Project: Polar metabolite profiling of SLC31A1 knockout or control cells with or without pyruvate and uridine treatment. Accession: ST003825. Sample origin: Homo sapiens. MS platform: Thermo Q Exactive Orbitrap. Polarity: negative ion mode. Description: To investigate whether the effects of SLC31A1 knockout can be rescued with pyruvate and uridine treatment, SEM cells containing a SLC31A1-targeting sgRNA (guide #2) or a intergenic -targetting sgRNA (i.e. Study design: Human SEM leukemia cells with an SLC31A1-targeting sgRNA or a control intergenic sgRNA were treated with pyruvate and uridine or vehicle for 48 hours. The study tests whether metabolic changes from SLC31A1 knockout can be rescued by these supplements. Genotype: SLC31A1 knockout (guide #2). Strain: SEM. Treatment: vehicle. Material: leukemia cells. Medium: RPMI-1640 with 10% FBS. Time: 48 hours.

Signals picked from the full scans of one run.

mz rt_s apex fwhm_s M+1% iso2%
394.966 494 1.9e7 4 17 9
334.047 494 2.4e6 3 - -
306.986 494 2.2e6 4 16 11
139.985 494 1.7e6 16 - -
169.014 496 3.0e6 15 7 -
94.981 496 2.9e6 15 - -
231.051 497 3.4e6 13 - -
75.009 497 2.2e6 8 - -
94.981 502 3.4e6 8 - -
391.089 505 2.1e6 15 19 -
309.064 506 1.3e7 10 10 -
337.059 506 5.9e6 12 11 -
308.068 506 2.9e6 13 - -
311.062 511 3.4e6 13 12 -
335.063 511 2.9e6 18 - -
165.041 511 1.7e8 15 6 1
339.075 512 2.1e7 13 10 2
338.078 512 5.3e6 13 - -
115.004 512 4.0e6 7 - -
265.057 514 2.8e6 19 - -
130.051 514 1.7e6 13 - -
147.030 517 3.1e6 104 - -
103.004 517 2.6e6 9 - -
365.054 517 2.1e6 18 - -
101.024 518 2.3e6 28 4 -
94.981 520 4.5e6 46 - -
349.059 521 3.8e6 7 13 -
245.030 521 2.8e6 18 - -
339.058 523 3.3e6 18 - -
341.073 523 2.4e6 13 - -
124.007 524 1.5e7 13 - -
300.040 525 4.6e6 13 - -
175.016 526 1.8e7 15 - -
175.014 526 7.0e6 16 - -
71.014 526 2.3e6 7 - -
175.085 529 7.1e6 7 - -
175.033 530 1.7e7 18 - -
175.012 530 4.3e6 13 - -
178.032 530 2.3e6 22 - -
351.058 531 5.8e7 21 15 3
145.014 532 1.8e7 18 - -
87.009 532 1.5e7 13 5 -
373.040 532 5.3e6 22 16 -
174.017 532 4.4e6 28 - -
395.969 532 2.8e6 3 - -
257.981 532 2.6e6 3 - -
175.025 533 2.5e9 24 7 1
346.057 533 6.3e6 12 17 -
115.004 535 5.6e7 24 5 -
359.043 535 1.2e7 29 16 3
522.088 535 5.6e6 10 - -
113.024 535 4.6e6 28 - -
86.001 535 1.7e6 18 - -
175.017 536 1.9e7 12 - -
175.031 536 1.5e7 25 - -
331.072 536 3.8e6 67 - -
358.047 536 3.2e6 30 - -
127.004 538 8.1e6 31 - -
99.009 538 3.5e6 49 - -
71.014 538 2.7e6 6 - -
85.029 538 1.9e6 34 - -
175.018 539 1.4e7 13 - -
174.964 539 6.2e6 13 - -
409.099 539 4.5e6 35 - -
175.049 539 3.3e6 6 - -
145.062 539 2.5e6 13 - -
175.036 541 5.6e6 18 - -
112.988 542 3.2e6 25 - -
111.009 543 4.3e6 43 - -
195.051 543 2.2e6 12 - -
406.009 545 2.6e6 8 16 3
391.089 545 2.6e6 25 16 -
247.046 545 2.3e6 25 - -
175.086 546 3.3e6 9 - -
175.018 549 5.4e6 18 - -
367.053 551 9.8e6 28 13 4
375.038 551 1.7e6 37 16 -
147.030 552 4.3e6 38 - -
277.944 554 3.5e6 13 10 10
305.052 557 2.4e6 30 - -
321.047 557 2.0e6 21 - -
323.063 558 2.6e6 35 - -
277.057 563 9.5e6 36 11 -
128.035 563 7.4e6 13 6 -
335.062 563 2.5e6 13 16 -
175.018 563 2.2e6 15 - -
426.956 563 1.8e6 15 - -
146.046 564 4.6e7 12 5 1
435.079 566 9.5e6 15 17 -
174.041 567 2.9e6 10 5 -
96.970 573 4.2e6 9 - -
182.059 573 4.1e6 13 6 -
244.059 573 2.5e6 12 6 -
503.055 575 1.9e7 11 - -
505.052 575 1.7e6 12 - -
304.061 576 8.5e6 13 - -
394.966 576 1.3e7 4 16 7
257.981 576 2.8e6 3 15 15
306.986 576 2.0e6 4 17 10
75.009 578 1.3e7 7 - -
504.058 578 3.9e6 11 - -
506.058 578 2.3e6 11 - -
171.007 582 1.1e7 13 4 -
87.009 582 7.9e6 10 - -
96.970 582 2.5e6 9 - -
94.981 586 5.0e6 46 - -
89.024 586 2.6e6 62 - -
175.025 589 3.4e8 6 7 1
394.965 589 1.3e8 3 17 8
191.020 589 4.9e7 22 7 -
129.019 589 3.4e7 21 5 -
257.981 589 3.2e7 3 15 17
306.985 589 2.4e7 3 12 7
209.030 589 1.4e7 18 6 2
145.014 589 1.1e7 52 - -
367.052 589 1.0e7 3 14 -
115.004 589 7.7e6 6 - -
165.041 589 7.7e6 15 6 -
409.044 589 6.4e6 13 13 3
385.063 589 6.2e6 3 14 -
427.054 589 5.7e6 12 14 5
138.986 589 4.3e6 6 - -
101.024 589 3.4e6 31 - -
364.991 589 3.3e6 3 20 -
391.033 589 3.1e6 12 13 -
169.992 589 2.6e6 6 - -
381.046 589 2.5e6 9 14 -
123.999 589 2.5e6 70 - -
363.035 589 2.4e6 12 - -
276.987 589 2.0e6 4 - -
375.038 589 1.9e6 3 - -
339.058 589 1.8e6 12 13 -
147.030 591 4.9e7 18 6 1
426.023 591 1.9e7 13 11 3
401.058 591 6.4e6 15 - -
419.069 591 5.2e6 15 13 -
99.009 591 4.3e6 24 4 -
383.047 591 4.0e6 15 15 -
85.030 591 2.4e6 21 - -
111.009 592 7.7e6 25 6 -
117.019 592 5.2e6 13 5 -
164.057 594 5.3e6 22 6 -
606.076 595 2.6e6 12 - -
425.039 598 2.9e6 11 - -
341.073 598 2.9e6 27 14 -
407.028 600 2.1e6 12 18 -
75.009 603 1.5e7 9 2 -
163.025 604 2.6e7 17 6 1
207.015 604 2.2e7 17 7 1
423.023 604 7.0e6 10 15 -
415.037 604 4.6e6 12 13 3
75.009 606 1.7e7 9 2 1
105.019 606 7.8e6 17 - -
394.966 610 1.1e7 6 16 9
135.030 612 3.2e6 15 - -
257.982 612 1.7e6 3 15 -
105.019 615 1.5e7 5 - -
128.035 616 2.0e6 45 - -
177.004 616 2.0e6 18 5 -
96.970 623 5.5e6 17 - -
170.994 623 2.4e6 14 8 -
99.009 623 1.9e6 26 - -
133.014 624 3.2e7 11 5 1
115.004 624 3.3e6 12 5 -
349.023 624 2.3e6 11 11 -
363.002 624 1.8e6 15 9 -
321.047 628 2.0e6 11 10 -
179.056 629 1.4e7 12 6 1
393.012 630 5.6e6 10 10 3
257.982 635 2.0e6 3 15 10
415.037 639 2.4e6 17 13 -
135.030 639 2.2e8 18 0 1
207.015 639 5.2e7 17 7 -
136.033 639 1.0e7 18 - -
423.023 640 6.9e7 18 13 4
422.027 640 1.7e7 18 - -
379.033 642 4.0e6 26 - -
363.038 645 2.4e6 22 13 -
565.050 645 1.8e6 12 18 -
94.981 645 4.2e6 12 - -
138.020 647 3.3e6 206 - -
402.996 651 5.4e6 14 12 3
94.981 653 4.7e6 24 - -
132.030 656 2.0e6 9 - -
341.073 662 2.3e6 13 12 -
118.999 667 2.0e7 14 3 1
335.007 667 7.1e6 11 10 3
334.011 667 1.8e6 11 - -
402.012 671 1.7e6 13 10 -
335.043 673 1.0e7 14 10 2
334.047 673 2.6e6 14 - -
94.981 676 4.5e6 12 - -
88.988 677 4.0e6 9 - -
267.036 679 4.6e6 12 9 2
425.039 679 2.5e6 8 14 -
394.966 680 1.2e7 3 17 9
257.982 680 2.0e6 3 - -
427.054 682 2.1e6 13 14 4
165.041 682 3.0e7 17 6 2
209.030 683 1.6e7 17 6 1
